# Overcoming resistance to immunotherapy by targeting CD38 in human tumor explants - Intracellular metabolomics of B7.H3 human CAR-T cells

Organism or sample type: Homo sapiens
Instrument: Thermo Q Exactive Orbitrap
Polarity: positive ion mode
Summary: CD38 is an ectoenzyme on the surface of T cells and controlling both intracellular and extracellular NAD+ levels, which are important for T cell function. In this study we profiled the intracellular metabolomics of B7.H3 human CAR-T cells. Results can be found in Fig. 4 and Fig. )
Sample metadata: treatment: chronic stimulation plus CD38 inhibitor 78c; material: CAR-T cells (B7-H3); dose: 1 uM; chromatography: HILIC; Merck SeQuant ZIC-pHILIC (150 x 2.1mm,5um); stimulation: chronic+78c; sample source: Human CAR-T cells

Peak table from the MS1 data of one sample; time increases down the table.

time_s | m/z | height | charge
816 | 779.884 | 2.6e5 | -
817 | 659.903 | 3.9e5 | -
819 | 857.471 | 3.4e5 | -
824 | 322.077 | 1.0e6 | 1
824 | 344.059 | 1.0e6 | 1
824 | 135.088 | 4.4e5 | -
825 | 205.119 | 3.4e5 | -
826 | 659.826 | 3.1e5 | -
830 | 235.093 | 6.7e5 | 1
831 | 83.060 | 2.2e6 | -
831 | 128.954 | 1.2e6 | -
831 | 128.107 | 4.4e5 | -
836 | 175.111 | 6.4e5 | -
836 | 136.062 | 4.8e5 | -
836 | 199.143 | 3.1e5 | -
837 | 138.105 | 5.5e5 | -
837 | 116.082 | 4.1e5 | -
841 | 70.065 | 2.5e5 | -
843 | 138.105 | 1.1e6 | -
843 | 116.071 | 7.8e5 | -
843 | 779.519 | 4.7e5 | -
844 | 185.116 | 3.8e5 | -
845 | 184.130 | 2.2e6 | -
845 | 176.117 | 1.8e6 | 1
845 | 158.093 | 1.3e6 | -
845 | 197.101 | 5.3e5 | -
845 | 229.091 | 2.9e5 | -
845 | 167.117 | 2.4e5 | -
846 | 130.098 | 1.4e6 | 1
846 | 138.106 | 1.4e6 | -
846 | 122.085 | 9.4e5 | -
846 | 157.109 | 2.6e5 | -
848 | 144.982 | 6.7e5 | -
848 | 207.109 | 6.1e5 | -
848 | 75.076 | 3.1e5 | -
849 | 185.139 | 4.1e5 | -
849 | 175.129 | 3.3e5 | -
850 | 167.104 | 1.1e6 | -
850 | 112.087 | 6.3e5 | -
850 | 185.193 | 3.0e5 | -
850 | 263.104 | 2.8e5 | -
853 | 185.136 | 1.1e6 | -
853 | 714.895 | 3.5e5 | -
855 | 710.078 | 4.7e5 | -
856 | 130.159 | 2.4e6 | -
856 | 83.060 | 2.2e6 | -
856 | 120.095 | 7.0e5 | -
858 | 714.977 | 3.3e5 | -
865 | 156.077 | 4.1e5 | -
868 | 202.119 | 2.5e5 | -
868 | 229.130 | 2.4e5 | -
870 | 189.135 | 5.1e5 | -
880 | 235.093 | 1.6e6 | -
881 | 322.910 | 3.9e5 | -
889 | 236.124 | 2.7e5 | -
897 | 114.092 | 2.2e6 | -
897 | 89.071 | 1.7e6 | -
897 | 147.077 | 1.1e6 | 1
897 | 129.066 | 4.9e5 | -
902 | 221.113 | 4.9e5 | -
902 | 203.103 | 4.0e5 | -
902 | 714.895 | 2.5e5 | -
925 | 262.888 | 5.0e5 | -
925 | 710.222 | 2.4e5 | -
926 | 257.933 | 1.0e6 | -
926 | 284.870 | 3.6e5 | -
926 | 116.046 | 2.4e5 | -
930 | 119.082 | 1.9e6 | -
955 | 261.121 | 4.9e5 | 1
955 | 304.900 | 2.7e5 | -
956 | 130.159 | 2.2e6 | -
956 | 114.092 | 2.1e6 | -
973 | 236.124 | 4.1e5 | -
973 | 351.938 | 3.1e5 | -
980 | 128.954 | 1.7e6 | -
981 | 400.888 | 2.7e5 | -
984 | 176.103 | 1.7e6 | -
990 | 176.103 | 1.8e6 | 1
1006 | 197.017 | 2.9e5 | -
1010 | 244.933 | 2.8e5 | -
1015 | 164.103 | 5.6e5 | 1
1018 | 163.072 | 2.4e6 | 1
1027 | 143.040 | 1.2e6 | -
1028 | 202.217 | 1.6e6 | 1
1028 | 200.201 | 1.0e6 | 1
1033 | 88.076 | 1.5e6 | 1
1033 | 74.097 | 9.6e5 | -
1033 | 75.055 | 5.5e5 | -
1034 | 144.139 | 3.0e5 | -
1039 | 165.080 | 3.6e5 | -
1039 | 119.040 | 2.5e5 | -
1040 | 374.904 | 4.6e5 | 1
1040 | 198.001 | 2.4e5 | -
1041 | 344.892 | 2.5e5 | -
1041 | 709.792 | 2.4e5 | -
1042 | 105.066 | 3.6e5 | -
1044 | 130.159 | 2.0e6 | -
1044 | 143.040 | 9.3e5 | -
1044 | 148.061 | 8.7e5 | -
1045 | 135.077 | 1.0e6 | -
1045 | 269.061 | 5.5e5 | -
1045 | 266.915 | 3.1e5 | -
1046 | 296.926 | 3.1e5 | -
1047 | 165.093 | 3.4e5 | -
1048 | 290.884 | 2.6e5 | -
1050 | 166.085 | 5.8e5 | -
1052 | 165.097 | 2.5e5 | -
1053 | 147.077 | 2.9e5 | -
1054 | 194.115 | 1.2e6 | 1
1054 | 165.094 | 5.2e5 | -
1054 | 165.081 | 4.9e5 | -
1054 | 129.139 | 3.5e5 | -
1054 | 250.178 | 2.9e5 | -
1057 | 83.060 | 1.1e6 | -
1057 | 130.958 | 1.0e6 | -
1058 | 191.084 | 3.7e5 | -
1059 | 186.944 | 2.5e5 | -
1061 | 286.928 | 3.2e5 | -
1065 | 862.811 | 5.8e5 | -
1065 | 805.760 | 4.6e5 | -
1065 | 128.932 | 3.1e5 | -
1065 | 70.316 | 2.6e5 | -
1066 | 128.945 | 9.7e5 | -
1066 | 842.802 | 6.2e5 | -
1066 | 128.943 | 5.7e5 | -
1066 | 637.796 | 4.9e5 | 1
1066 | 888.742 | 2.7e5 | -
1067 | 128.947 | 1.8e6 | -
1067 | 553.815 | 1.6e6 | -
1067 | 274.936 | 1.1e6 | -
1067 | 791.793 | 9.4e5 | -
1067 | 990.759 | 8.5e5 | -
1067 | 674.838 | 8.1e5 | -
1067 | 169.980 | 7.8e5 | -
1067 | 612.838 | 7.6e5 | -
1067 | 687.801 | 7.0e5 | -
1067 | 659.778 | 5.1e5 | 1
1067 | 102.974 | 4.9e5 | -
1067 | 897.757 | 4.5e5 | -
1067 | 854.294 | 4.4e5 | -
1067 | 926.785 | 4.3e5 | -
1067 | 234.821 | 3.8e5 | -
1067 | 815.748 | 3.5e5 | -
1067 | 248.931 | 3.3e5 | -
1067 | 718.833 | 3.0e5 | -
1067 | 128.983 | 2.7e5 | -
1067 | 559.856 | 2.6e5 | -
1067 | 128.926 | 2.6e5 | -
1067 | 845.778 | 2.5e5 | -
1067 | 497.856 | 2.4e5 | -
1068 | 610.865 | 2.0e6 | -
1068 | 826.740 | 1.8e6 | -
1068 | 778.830 | 1.4e6 | -
1068 | 853.794 | 1.1e6 | -
1068 | 696.821 | 8.9e5 | -
1068 | 813.775 | 8.8e5 | -
1068 | 875.776 | 7.8e5 | -
1068 | 771.784 | 7.5e5 | -
1068 | 633.851 | 6.4e5 | -
1068 | 848.720 | 6.1e5 | -
1068 | 234.902 | 5.9e5 | -
1068 | 572.852 | 5.4e5 | -
1068 | 645.810 | 5.1e5 | -
1068 | 340.865 | 5.0e5 | -
1068 | 946.793 | 4.9e5 | -
1068 | 297.922 | 4.6e5 | -
1068 | 75.201 | 2.8e5 | -
1068 | 75.200 | 2.7e5 | -
1068 | 360.897 | 2.5e5 | -
1068 | 77.643 | 2.5e5 | -
1068 | 72.757 | 2.5e5 | -
1068 | 550.870 | 2.4e5 | -
1069 | 698.766 | 2.3e6 | -
1069 | 707.811 | 1.0e6 | -
1069 | 895.785 | 1.0e6 | -
1069 | 950.739 | 8.2e5 | -
1069 | 541.820 | 8.2e5 | -
1069 | 623.829 | 7.8e5 | -
1069 | 678.770 | 6.4e5 | -
1069 | 866.759 | 6.3e5 | -
1069 | 404.887 | 6.1e5 | -
1069 | 499.829 | 5.8e5 | -
1069 | 801.814 | 5.5e5 | 1
1069 | 711.756 | 4.8e5 | -
1069 | 504.850 | 4.5e5 | -
1069 | 740.785 | 4.4e5 | -
1069 | 302.905 | 3.8e5 | -
1069 | 784.736 | 3.6e5 | -
1069 | 84.964 | 3.5e5 | -
1069 | 583.811 | 3.2e5 | -
1069 | 70.754 | 3.0e5 | -
1069 | 812.303 | 2.7e5 | -
1069 | 70.753 | 2.5e5 | -
1069 | 413.266 | 2.5e5 | -
1070 | 928.759 | 2.0e6 | 1
1070 | 342.886 | 2.0e6 | -
1070 | 844.776 | 2.0e6 | -
1070 | 742.757 | 1.9e6 | -
1070 | 464.859 | 1.7e6 | -
1070 | 968.777 | 1.7e6 | -
1070 | 242.284 | 1.6e6 | -
1070 | 780.803 | 1.4e6 | -
1070 | 769.812 | 1.2e6 | -
1070 | 718.802 | 1.2e6 | -
1070 | 811.803 | 1.1e6 | -
1070 | 212.033 | 1.0e6 | -
1070 | 864.785 | 9.9e5 | -
1070 | 581.838 | 9.7e5 | -
1070 | 605.793 | 9.6e5 | -
1070 | 665.821 | 9.3e5 | -
1070 | 729.793 | 7.6e5 | -
1070 | 802.784 | 7.5e5 | -
1070 | 550.839 | 7.5e5 | -
1070 | 954.684 | 7.4e5 | -
1070 | 554.815 | 7.0e5 | -
1070 | 866.726 | 6.9e5 | -
1070 | 656.802 | 6.9e5 | -
1070 | 932.704 | 6.7e5 | -
1070 | 317.916 | 5.9e5 | -
1070 | 465.887 | 5.8e5 | -
1070 | 603.820 | 5.6e5 | -
1070 | 855.765 | 5.6e5 | -
1070 | 519.838 | 5.5e5 | -
1070 | 527.887 | 5.1e5 | -
1070 | 104.008 | 4.7e5 | -
1070 | 835.757 | 4.0e5 | -
1070 | 549.869 | 3.9e5 | -
1070 | 72.758 | 2.8e5 | -
1070 | 750.302 | 2.8e5 | -
1070 | 142.967 | 2.7e5 | -
1070 | 822.740 | 2.6e5 | -
1071 | 487.869 | 7.9e5 | -
1071 | 910.722 | 7.2e5 | -
1071 | 643.838 | 6.8e5 | -
1071 | 667.793 | 6.4e5 | -
1071 | 601.847 | 6.0e5 | -
1071 | 292.921 | 5.5e5 | -
1071 | 526.832 | 5.4e5 | -
1071 | 625.788 | 5.2e5 | -
1071 | 761.795 | 4.7e5 | -
1071 | 634.851 | 3.4e5 | -
1071 | 466.888 | 3.0e5 | -
1071 | 292.876 | 2.7e5 | -
1073 | 274.926 | 1.1e6 | -
1073 | 833.785 | 9.7e5 | -
1073 | 358.918 | 9.6e5 | -
1073 | 685.829 | 8.8e5 | -
1073 | 128.938 | 8.2e5 | -
1073 | 870.703 | 6.3e5 | -
1073 | 106.972 | 6.0e5 | -
1073 | 128.967 | 5.6e5 | -
1073 | 948.765 | 5.2e5 | -
1073 | 442.875 | 3.4e5 | -
1073 | 770.314 | 3.2e5 | -
1073 | 784.779 | 2.8e5 | -
1073 | 275.031 | 2.8e5 | -
1073 | 697.322 | 2.4e5 | -
1074 | 105.042 | 1.3e6 | -
1074 | 717.833 | 6.6e5 | -
1074 | 937.776 | 6.6e5 | -
1074 | 234.934 | 5.8e5 | -
1074 | 959.757 | 4.5e5 | -
1074 | 865.287 | 3.9e5 | -
1074 | 528.856 | 3.8e5 | -
1074 | 209.973 | 3.6e5 | -
1074 | 572.807 | 3.5e5 | -
1074 | 423.880 | 3.0e5 | -
1074 | 896.286 | 2.6e5 | -
1075 | 694.848 | 2.2e6 | 1
1075 | 128.916 | 1.4e6 | -
1075 | 234.908 | 1.2e6 | -
1075 | 749.802 | 8.9e5 | -
1075 | 571.851 | 7.8e5 | -
1075 | 170.950 | 6.9e5 | -
1075 | 634.820 | 6.7e5 | -
1075 | 340.904 | 6.4e5 | -
1075 | 823.797 | 6.3e5 | -
1075 | 917.767 | 5.8e5 | -
1075 | 442.901 | 5.1e5 | -
1075 | 721.778 | 4.7e5 | -
1075 | 561.829 | 4.5e5 | -
1075 | 186.957 | 3.7e5 | -
1075 | 781.304 | 3.4e5 | -
1075 | 359.896 | 3.4e5 | -
1075 | 528.888 | 3.2e5 | -
1076 | 403.886 | 1.0e6 | -
1076 | 128.970 | 6.6e5 | -
1076 | 615.814 | 5.8e5 | -
1076 | 758.820 | 5.8e5 | -
1076 | 886.764 | 5.7e5 | -
1076 | 466.842 | 4.4e5 | -
1076 | 616.815 | 4.1e5 | -
1077 | 727.821 | 1.2e6 | -
1077 | 426.869 | 5.8e5 | -
1077 | 539.847 | 5.2e5 | -
1077 | 274.890 | 4.2e5 | -
1077 | 488.869 | 4.0e5 | -
1077 | 357.908 | 3.3e5 | -
1077 | 298.922 | 2.8e5 | -
1080 | 286.928 | 2.8e5 | -
1081 | 128.993 | 1.5e6 | -
1081 | 235.013 | 3.0e5 | -
1082 | 128.973 | 2.7e5 | -
1083 | 128.992 | 1.1e6 | -
1084 | 166.975 | 2.4e5 | -
1085 | 128.994 | 5.2e5 | -
1085 | 180.964 | 5.0e5 | -
1085 | 484.896 | 2.8e5 | -
1086 | 234.077 | 1.9e6 | -
1086 | 78.956 | 6.7e5 | -
1089 | 140.972 | 5.9e5 | -
1089 | 440.839 | 4.8e5 | -
1089 | 670.804 | 2.8e5 | -
1090 | 568.785 | 5.3e5 | -
1090 | 502.839 | 3.7e5 | -
1090 | 524.821 | 3.3e5 | -
1090 | 586.821 | 3.0e5 | -
1090 | 546.804 | 3.0e5 | -
1090 | 564.839 | 2.7e5 | -
1090 | 674.748 | 2.5e5 | -
1091 | 396.849 | 2.0e6 | -
1091 | 462.821 | 1.1e6 | -
1091 | 334.874 | 9.7e5 | -
1091 | 292.882 | 3.8e5 | -
1091 | 648.822 | 2.4e5 | -
1092 | 418.857 | 6.6e5 | -
1092 | 268.902 | 6.0e5 | -
1092 | 144.138 | 2.6e5 | -
1092 | 330.877 | 2.4e5 | -
1093 | 224.913 | 6.0e5 | -
1093 | 502.813 | 5.6e5 | -
1093 | 312.892 | 3.2e5 | -
1093 | 480.857 | 3.0e5 | -
1093 | 608.803 | 2.7e5 | -
1093 | 396.875 | 2.5e5 | -
1093 | 608.777 | 2.4e5 | -
1093 | 630.785 | 2.4e5 | -
1096 | 186.918 | 2.8e5 | -
1097 | 266.866 | 2.3e6 | 1
1097 | 306.858 | 1.7e6 | -
1097 | 412.823 | 8.1e5 | -
1097 | 478.795 | 5.6e5 | -
1097 | 202.180 | 4.3e5 | -
1097 | 350.848 | 3.5e5 | -
1097 | 518.787 | 2.8e5 | -
1097 | 584.759 | 2.8e5 | -
1098 | 372.830 | 1.1e6 | 1
1098 | 243.981 | 2.6e5 | -
1099 | 200.894 | 9.9e5 | -
1100 | 124.087 | 2.4e6 | 1
1100 | 258.110 | 3.4e5 | -
1102 | 494.769 | 3.7e5 | -
1104 | 176.876 | 1.4e6 | -
1104 | 94.930 | 1.2e6 | -
1104 | 322.832 | 7.7e5 | -
1104 | 178.874 | 2.9e5 | -
1105 | 83.060 | 9.6e5 | -
1105 | 282.840 | 8.5e5 | -
1105 | 388.804 | 5.5e5 | -
1105 | 428.797 | 4.1e5 | -
1105 | 210.089 | 4.1e5 | -
1105 | 510.743 | 2.6e5 | -
1118 | 168.069 | 2.5e5 | -
1123 | 88.076 | 9.5e5 | -
1123 | 125.071 | 2.4e5 | -
1124 | 274.910 | 1.4e6 | 1
1124 | 228.196 | 4.7e5 | -
1124 | 144.982 | 3.9e5 | -
1124 | 380.875 | 3.8e5 | -
1124 | 128.107 | 3.7e5 | -
1128 | 194.115 | 3.6e5 | -
1130 | 234.918 | 1.7e6 | -
1130 | 123.040 | 8.5e5 | 1
1130 | 139.018 | 2.9e5 | -
1130 | 186.944 | 2.8e5 | -
1130 | 141.051 | 2.5e5 | -
1132 | 340.882 | 6.3e5 | -
1139 | 155.107 | 2.7e5 | -
1140 | 172.133 | 2.2e6 | 1
1140 | 109.101 | 3.4e5 | -
1140 | 187.144 | 2.5e5 | -
1153 | 170.118 | 2.6e5 | -
1153 | 119.090 | 2.5e5 | -
1153 | 142.123 | 2.5e5 | -
1160 | 343.145 | 8.8e5 | 2
1162 | 168.139 | 4.5e5 | -
1167 | 74.097 | 4.8e5 | -
1180 | 274.910 | 2.4e6 | -
1180 | 340.882 | 1.2e6 | -
1180 | 380.875 | 8.8e5 | -
1180 | 152.047 | 5.9e5 | -
1180 | 446.847 | 5.4e5 | -
1180 | 318.900 | 3.3e5 | -
1180 | 424.865 | 3.0e5 | -
1180 | 402.883 | 2.7e5 | -
1181 | 214.091 | 6.6e5 | -
1192 | 194.118 | 3.0e5 | -
1195 | 239.139 | 1.6e6 | -
1195 | 194.085 | 7.0e5 | 1
1195 | 197.017 | 5.4e5 | -
1195 | 296.926 | 4.8e5 | -
1195 | 198.001 | 4.2e5 | -
1196 | 114.092 | 1.6e6 | 1
1196 | 144.928 | 6.9e5 | -
1196 | 119.040 | 5.1e5 | -
1196 | 375.938 | 3.0e5 | -
1197 | 164.067 | 4.6e5 | 1
1199 | 143.040 | 1.7e6 | 1
1199 | 374.904 | 7.9e5 | -
1199 | 190.108 | 5.5e5 | -
1199 | 351.938 | 5.2e5 | -
1199 | 241.155 | 2.9e5 | -
